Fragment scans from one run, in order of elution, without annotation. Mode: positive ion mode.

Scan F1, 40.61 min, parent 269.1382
98.9210 100
99.9860 62
56.9970 44
54.8980 39
158.1250 29
70.9800 17
85.0310 12
196.0821 10
228.0770 10
83.1020 10
57.9700 9
81.0351 9
153.8860 8
121.1411 7
125.9710 7
68.9660 7
125.1361 7
123.0681 6
156.0861 6
252.2461 6
110.1180 6
150.1320 6
152.8810 5
69.9620 5
168.0330 5
235.2680 4
105.1020 4
132.9780 4

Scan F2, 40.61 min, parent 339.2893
68.9761 100
97.0480 97
57.0230 95
83.1141 73
95.0900 61
71.0050 48
121.0350 47
81.0100 43
283.2490 40
109.0230 37
135.0621 37
54.9460 35
69.9150 28
85.0950 28
304.2120 24
66.9900 24
149.1720 23
84.0260 23
114.0590 23
164.1560 19
150.1011 18
96.0570 18
58.0760 17
106.9430 17
125.0920 17
100.1090 17
101.0770 16
99.0080 15

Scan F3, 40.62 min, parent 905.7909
102.1211 100
85.0750 18
74.0630 16
184.0790 15
603.4720 13
339.2401 9
225.2811 8
185.0820 7
201.1990 7
245.2031 7
601.2130 7
199.0810 6
187.2320 6
358.9791 6
355.1000 5
287.0840 5
285.0630 5
575.3260 5
623.7070 5
313.3220 5
606.5520 4
521.3890 4
625.5060 4
342.3671 4
135.1210 4
93.0810 4
299.1980 4
81.0710 4

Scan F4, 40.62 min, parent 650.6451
264.2490 100
550.9611 62
508.9520 54
466.8650 40
382.8751 24
523.8931 19
632.6490 18
282.2540 17
184.0471 17
424.7220 17
481.6931 17
583.3500 15
482.0601 13
354.8850 12
439.9600 11
425.1370 10
264.9770 9
397.3970 7
285.0750 7
512.8890 7
582.8921 6
382.4240 6
266.1570 5
523.5140 5
551.4080 5
602.6250 5
442.7310 5
633.4470 5

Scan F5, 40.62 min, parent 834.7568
184.0730 100
652.6470 37
776.6320 23
184.9890 17
86.0981 7
630.6630 3
651.5991 2

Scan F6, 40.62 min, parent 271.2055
142.1250 100
228.9690 72
88.0631 51
56.9890 48
130.1720 28
54.8921 25
80.9620 24
147.1391 22
68.9950 22
109.0440 19
94.9990 19
71.0250 19
99.0001 18
197.0830 16
168.9581 16
211.0280 15
215.1670 14
83.0780 12
135.1171 12
183.1801 12
159.1560 12
117.1041 11
97.0660 11
201.1550 11
243.0580 11
125.1621 10
119.1441 10
84.9960 10

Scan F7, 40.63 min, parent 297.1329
227.0040 100
56.9950 44
225.0690 44
54.9151 43
73.0721 36
81.0051 32
91.0850 22
283.1230 21
226.0910 20
97.0640 20
281.0261 17
68.9770 16
229.0620 16
93.0991 12
94.9800 12
121.0981 11
71.0100 10
84.9341 10
279.1200 9
199.0540 8
66.9470 8
111.0830 8
255.0651 7
75.0260 6
137.0741 6
181.0190 6
267.0370 6
157.0371 6

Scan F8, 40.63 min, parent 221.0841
149.0100 100
91.0940 16
73.0200 15
93.1180 10
208.9610 8
177.0450 6
74.9840 6
56.9250 5
95.0750 4
107.0240 4
121.0550 4
205.1171 3
123.1300 3
69.0430 3
195.1371 3
181.0790 3
163.0950 3
105.1040 3
109.0660 2
135.0700 2
81.0450 2
96.9840 2
92.0230 2
54.9961 2

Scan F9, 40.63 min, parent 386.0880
357.6730 100
225.9901 43
225.0641 42
240.1190 26
222.0760 20
221.1090 18
300.0960 16
149.0250 13
219.0321 12
74.0590 10
238.9641 10
72.9851 8
166.9720 8
227.9111 7
244.9170 7
162.9371 6
99.9901 6
296.2660 6
299.2121 6
245.2421 6
295.9080 5
99.1211 5
298.2671 4
263.1130 4
226.8740 4
92.0010 4
294.9250 4
150.0810 3

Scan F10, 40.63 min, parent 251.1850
235.1480 100
58.9061 70
101.0220 51
148.9640 50
224.1420 44
234.1510 43
56.9460 39
196.2330 38
195.8890 25
168.0050 20
98.9770 19
163.1741 18
151.9621 16
95.1250 15
139.0390 15
209.1591 15
96.1230 13
122.9970 13
83.0310 12
210.1070 12
218.9880 11
135.1750 11
153.2020 11
150.1870 10
140.0460 10
151.1490 10
191.1791 10
120.0360 10

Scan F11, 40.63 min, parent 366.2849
101.0040 100
88.1000 82
56.9630 82
69.0050 41
58.9380 40
349.0400 36
83.0701 33
111.0840 32
96.9720 28
330.2020 26
99.0640 22
71.0851 22
235.9900 21
203.0131 21
123.9950 21
81.0820 21
94.9710 19
149.1970 19
115.0661 18
306.2970 18
331.0530 18
215.1510 18
108.9281 18
283.1830 17
167.1890 16
338.1440 16
320.2301 16
142.0010 16

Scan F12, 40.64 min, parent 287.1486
98.9720 100
69.0350 59
269.0561 42
135.1130 34
161.1801 33
109.0181 31
227.2310 28
107.0340 25
83.0271 24
175.0900 23
57.0421 23
64.8900 20
62.9280 20
80.9681 19
124.9670 19
133.0810 17
119.0270 16
97.1050 16
162.9891 16
123.0691 15
137.1450 15
121.1030 13
73.0220 12
213.1151 11
201.0771 11
173.0661 11
143.0621 10
54.9600 10

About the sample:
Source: Homo sapiens
Mass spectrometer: Orbitrap Eclipse
Material: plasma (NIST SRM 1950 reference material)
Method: MS/MS in quadrupole linear ion trap
Title: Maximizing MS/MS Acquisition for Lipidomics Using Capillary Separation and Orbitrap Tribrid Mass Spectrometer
